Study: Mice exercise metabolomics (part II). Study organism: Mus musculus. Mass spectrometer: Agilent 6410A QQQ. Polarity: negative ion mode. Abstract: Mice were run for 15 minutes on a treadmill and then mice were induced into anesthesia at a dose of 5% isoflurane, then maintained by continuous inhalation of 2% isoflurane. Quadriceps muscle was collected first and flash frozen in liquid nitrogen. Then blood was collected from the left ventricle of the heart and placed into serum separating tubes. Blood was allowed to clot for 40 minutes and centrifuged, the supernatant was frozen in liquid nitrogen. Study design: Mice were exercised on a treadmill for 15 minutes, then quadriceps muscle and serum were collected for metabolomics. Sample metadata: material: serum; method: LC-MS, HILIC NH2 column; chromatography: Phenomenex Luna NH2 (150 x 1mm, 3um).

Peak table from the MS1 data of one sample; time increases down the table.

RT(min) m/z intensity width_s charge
16.34 404.950 1.6e3 9 -
16.34 327.969 1.4e3 5 -
16.34 678.099 1.2e3 11 -
16.34 115.080 1.1e3 32 -
16.34 426.936 9.7e2 7 -
16.34 313.018 7.6e2 4 -
16.34 173.965 7.4e2 11 -
16.36 978.144 1.2e3 7 1
16.36 449.293 6.7e2 7 -
16.38 491.018 1.5e3 7 -
16.38 495.066 1.5e3 7 -
16.38 190.980 8.6e2 6 -
16.38 369.007 8.2e2 11 -
16.38 484.954 6.7e2 6 -
16.39 792.136 1.1e3 13 1
16.39 223.004 8.7e2 8 -
16.41 541.038 1.2e3 8 -
16.41 492.965 1.1e3 9 -
16.41 117.025 1.1e3 7 -
16.41 143.113 1.1e3 14 -
16.41 1044.180 1.0e3 7 1
16.41 454.986 9.5e2 6 -
16.41 433.299 9.5e2 17 -
16.41 103.010 9.1e2 4 -
16.43 255.095 1.9e3 6 -
16.43 528.058 1.8e3 9 -
16.43 1066.159 1.7e3 7 1
16.43 555.089 1.6e3 6 -
16.43 444.991 1.6e3 5 -
16.43 1096.170 1.6e3 7 -
16.43 571.048 1.5e3 7 -
16.43 822.109 1.2e3 11 -
16.43 466.947 1.1e3 8 -
16.43 267.043 9.5e2 4 -
16.43 427.076 8.8e2 8 -
16.43 256.245 8.7e2 8 -
16.43 714.121 8.2e2 10 -
16.43 888.124 8.1e2 13 1
16.43 806.987 7.9e2 14 -
16.43 323.003 7.1e2 7 -
16.44 375.002 1.1e3 9 -
16.44 556.058 1.0e3 8 -
16.44 309.997 9.3e2 13 -
16.44 806.990 8.5e2 167 -
16.44 864.093 7.5e2 8 -
16.44 406.981 7.3e2 11 -
16.46 145.023 1.9e3 12 -
16.46 363.014 1.8e3 6 -
16.46 272.893 1.6e3 7 -
16.46 73.037 1.0e3 10 -
16.46 136.898 1.0e3 12 -
16.46 255.830 8.6e2 10 -
16.46 160.970 8.2e2 8 -
16.46 178.991 7.7e2 7 -
16.46 378.968 7.5e2 7 -
16.48 136.941 1.0e3 9 -
16.49 197.816 2.2e3 13 -
16.49 408.986 1.3e3 5 -
16.49 368.065 9.5e2 12 -
16.49 904.097 9.0e2 7 -
16.51 285.108 7.9e2 7 -
16.51 408.874 7.7e2 6 -
16.53 254.915 1.3e3 7 -
16.53 118.944 1.3e3 6 -
16.53 257.929 6.5e2 14 -
16.54 558.066 1.1e3 47 -
16.56 197.960 1.6e3 6 -
16.56 157.124 1.6e3 10 -
16.56 136.937 1.2e3 9 -
16.56 426.890 1.2e3 9 -
16.56 347.922 8.0e2 5 -
16.56 332.920 7.1e2 11 -
16.56 419.051 7.1e2 5 -
16.58 88.990 1.2e3 7 -
16.58 433.294 9.9e2 9 -
16.58 501.267 7.1e2 9 -
16.61 161.013 1.5e3 6 -
16.61 314.908 7.0e2 9 -
16.61 199.172 6.5e2 12 -
16.63 255.825 1.3e3 8 -
16.63 297.825 1.2e3 10 -
16.63 396.868 9.6e2 12 -
16.63 141.021 7.0e2 18 -
16.64 249.036 1.9e3 25 -
16.64 310.904 1.5e3 11 -
16.64 330.925 1.2e3 17 -
16.64 503.276 1.1e3 32 -
16.64 335.901 8.5e2 10 -
16.64 299.820 7.9e2 9 -
16.64 136.895 7.5e2 30 -
16.66 115.007 1.9e3 20 -
16.66 364.894 1.8e3 8 -
16.66 214.920 1.4e3 15 -
16.66 285.103 8.2e2 18 -
16.66 268.906 7.9e2 7 -
16.68 200.989 1.2e3 8 -
16.68 143.109 1.0e3 18 -
16.68 257.928 8.5e2 17 -
16.68 325.020 7.9e2 7 -
16.68 188.059 7.4e2 10 -
16.71 272.888 2.1e3 25 1
16.71 195.816 2.0e3 11 -
16.71 283.269 1.6e3 11 -
16.71 249.041 1.5e3 11 -
16.71 261.059 1.1e3 17 -
16.71 195.908 9.0e2 15 -
16.71 176.900 7.9e2 22 -
16.76 236.991 1.8e3 14 -
16.76 384.969 1.5e3 14 -
16.76 177.047 7.2e2 15 -
16.78 517.032 2.2e3 11 -
16.78 597.998 1.6e3 10 1
16.78 520.024 1.2e3 8 1
16.78 96.972 8.8e2 18 -
16.78 306.997 8.5e2 12 -
16.78 518.067 8.3e2 8 -
16.78 576.076 8.3e2 5 -
16.78 528.011 8.2e2 7 -
16.78 138.984 7.9e2 13 -
16.78 639.954 7.5e2 7 -
16.79 134.051 2.2e3 10 -
16.79 561.980 2.0e3 8 -
16.79 598.003 1.2e3 11 1
16.79 326.966 1.2e3 18 -
16.79 450.034 1.2e3 9 -
16.79 176.049 1.2e3 53 -
16.79 730.122 9.1e2 6 -
16.79 595.008 7.5e2 8 -
16.81 419.034 1.3e3 10 -
16.81 396.870 9.3e2 6 -
16.81 208.074 8.4e2 17 -
16.81 419.993 7.7e2 8 -
16.81 270.943 7.1e2 7 -
16.83 657.972 1.1e3 7 -
16.83 256.243 7.3e2 14 -
16.86 116.932 6.9e2 22 -
16.88 635.357 9.2e2 30 1
16.89 488.285 7.9e2 49 -
16.91 171.142 1.0e3 25 -
16.91 325.021 8.8e2 10 -
16.91 235.181 6.8e2 7 -
16.93 160.845 1.8e3 23 -
16.93 157.126 1.6e3 81 -
16.94 249.039 1.5e3 9 -
16.94 285.099 8.5e2 13 -
16.94 299.821 8.5e2 18 -
16.94 313.914 7.2e2 13 -
16.98 880.024 8.2e2 17 -
16.98 461.278 7.9e2 19 -
16.98 501.268 6.8e2 17 -
16.99 214.917 1.5e3 24 -
16.99 268.905 1.0e3 10 -
17.01 112.941 2.0e3 8 -
17.01 366.899 1.4e3 10 -
17.01 314.909 1.1e3 25 -
17.03 59.017 7.5e2 51 -
17.03 339.036 7.1e2 15 -
17.04 196.907 1.3e3 34 -
17.04 370.870 7.2e2 19 -
17.06 325.020 1.1e3 47 -
17.06 477.271 7.1e2 19 -
17.08 160.845 1.9e3 25 -
17.08 396.866 1.1e3 23 -
17.08 289.914 1.1e3 10 -
17.08 257.925 9.1e2 23 -
17.08 335.903 9.1e2 21 -
17.09 313.908 8.7e2 17 -
17.11 310.904 2.1e3 50 -
17.11 261.059 1.1e3 17 -
17.11 235.185 7.0e2 12 -
17.13 134.895 1.7e3 10 -
17.13 285.102 8.9e2 20 -
17.13 449.289 6.9e2 7 -
17.14 174.952 2.2e3 9 -
17.14 162.840 1.9e3 15 -
17.14 461.273 7.8e2 6 -
17.16 141.019 8.0e2 38 -
17.16 338.894 6.9e2 9 -
17.18 366.893 1.3e3 9 -
17.18 171.139 8.7e2 9 -
17.19 229.014 1.5e3 25 -
17.19 173.960 1.3e3 46 -
17.21 270.940 7.2e2 9 -
17.23 330.920 1.5e3 21 -
17.23 208.073 7.7e2 15 -
17.24 115.078 1.2e3 8 -
17.26 209.941 2.0e3 8 -
17.26 323.048 8.7e2 9 -
17.28 211.939 1.1e3 9 -
17.28 171.013 7.3e2 13 -
17.29 196.906 1.4e3 8 -
17.29 299.825 8.4e2 14 -
17.29 209.069 7.0e2 11 -
17.29 129.094 6.9e2 33 -
17.31 214.921 1.6e3 6 -
17.31 461.273 1.1e3 8 -
17.31 208.075 7.3e2 8 -
17.33 255.825 1.4e3 18 -
17.33 335.906 9.6e2 16 -
17.33 195.909 7.5e2 8 -
